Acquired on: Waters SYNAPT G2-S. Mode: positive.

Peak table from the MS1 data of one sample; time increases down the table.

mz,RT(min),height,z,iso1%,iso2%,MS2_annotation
171.1492,0.63,8.9e3,-,-,-,
156.0769,0.63,4.3e3,-,-,-,
104.1072,0.71,2.2e4,-,-,-,
118.0866,0.77,4.0e5,1,5,-,
162.1124,0.77,2.1e4,1,11,-,
169.9858,0.77,9.7e3,-,-,-,
156.0421,0.77,9.1e3,-,-,-,
365.1036,0.77,8.9e3,-,-,-,
140.0681,0.77,5.2e3,-,-,-,
112.8958,0.77,4.2e3,-,-,-,
280.0920,0.77,2.9e3,-,-,-,
116.0708,0.77,2.9e3,-,-,-,
186.1057,0.85,8.2e3,-,-,-,
144.1019,0.85,7.2e3,-,-,-,
230.0952,0.85,5.5e3,-,-,-,
137.0461,0.90,6.3e5,-,-,-,
119.0355,0.90,1.8e4,-,-,-,
613.1559,0.90,1.2e4,-,-,-,
133.0767,0.90,4.9e3,-,-,-,
229.1545,0.90,3.8e3,-,-,-,
139.0498,0.90,2.8e3,-,-,-,
223.0334,0.90,2.7e3,-,-,-,
135.0297,0.90,1.9e3,-,-,-,
133.0319,0.98,2.2e3,-,-,-,
131.9304,0.98,2.0e3,-,-,-,
136.0143,1.04,2.0e4,1,6,-,
110.0352,1.04,1.9e4,-,-,-,
205.9873,1.04,3.2e3,-,-,-,
130.9665,1.04,3.2e3,-,-,-,
128.9861,1.04,2.5e3,-,-,-,
191.9724,1.04,2.5e3,-,-,-,
174.9914,1.04,1.8e3,-,-,-,
233.9816,1.04,1.7e3,-,-,-,
219.0173,1.04,1.7e3,-,-,-,
153.0408,1.10,8.5e4,1,6,1,
136.0758,1.10,1.2e4,1,9,-,
119.0494,1.10,8.3e3,-,-,-,
165.0546,1.10,6.8e3,1,13,-,
147.0439,1.10,6.1e3,-,-,-,
307.0821,1.10,5.2e3,2,33,-,
130.0500,1.10,4.9e3,-,-,-,
123.0436,1.10,4.2e3,1,11,-,
182.0809,1.10,4.0e3,-,-,-,
161.0922,1.10,2.8e3,-,-,-,
355.0721,1.10,2.4e3,-,-,-,
484.1146,1.10,2.2e3,-,-,-,
110.9758,1.10,2.2e3,-,-,-,
267.0581,1.18,2.3e4,1,12,-,
150.9817,1.18,3.7e3,-,-,-,
238.9744,1.18,3.2e3,-,-,-,
225.9666,1.18,2.4e3,-,-,-,
289.0403,1.18,1.8e3,-,-,-,
315.9981,1.18,1.8e3,-,-,-,
123.0555,1.24,2.5e5,1,6,-,
106.0292,1.24,2.2e3,-,-,-,
223.0685,1.32,7.5e3,-,-,-,
127.0870,1.32,2.0e3,-,-,-,
175.9763,1.38,3.8e3,-,-,-,
176.0660,1.38,3.2e3,-,-,-,
217.9872,1.38,3.0e3,-,-,-,
209.9277,1.38,2.0e3,-,-,-,
203.0231,1.38,2.0e3,-,-,-,
117.9349,1.38,1.9e3,-,-,-,
132.1023,1.38,1.7e3,-,-,-,
455.0882,1.45,4.3e3,1,14,10,
175.0474,1.45,2.9e3,-,-,-,
157.9661,1.45,2.4e3,-,-,-,
138.0413,1.45,1.7e3,-,-,-,
137.0461,1.51,4.4e5,1,5,-,
291.0690,1.51,5.9e4,1,13,-,
159.0275,1.51,2.3e4,1,6,-,
152.0567,1.51,2.0e4,-,-,-,
559.1477,1.51,1.5e4,1,25,-,C20H24N8NaO10+
119.0354,1.51,1.2e4,1,7,-,
110.0351,1.51,9.6e3,1,6,-,
269.0870,1.51,9.6e3,-,-,-,
307.0426,1.51,6.9e3,1,12,10,
262.9851,1.51,5.9e3,-,-,-,
140.0684,1.51,4.0e3,1,8,-,
218.1381,1.51,4.0e3,-,-,-,
313.0510,1.51,3.8e3,1,14,-,
220.9973,1.51,3.7e3,-,-,-,
174.9928,1.51,3.6e3,-,-,-,
191.9724,1.51,3.0e3,-,-,-,
249.9772,1.51,2.9e3,-,-,-,
136.0393,1.51,2.9e3,-,-,-,
321.9983,1.51,2.5e3,1,29,-,
135.0301,1.51,2.1e3,-,-,-,
153.0647,1.57,4.5e3,-,-,-,
281.1055,1.57,2.5e3,-,-,-,
160.0757,1.65,1.2e4,-,-,-,
136.0619,1.71,8.9e3,-,-,-,
268.1032,1.71,6.5e3,1,10,-,
151.9223,1.71,3.4e3,1,12,-,
191.9400,1.71,2.9e3,-,-,-,
167.9172,1.71,2.8e3,-,-,-,
188.0702,1.79,3.6e4,1,11,-,
146.0599,1.79,1.9e4,-,-,-,
144.0808,1.79,6.5e3,-,-,-,
478.1044,1.79,3.2e3,-,-,-,
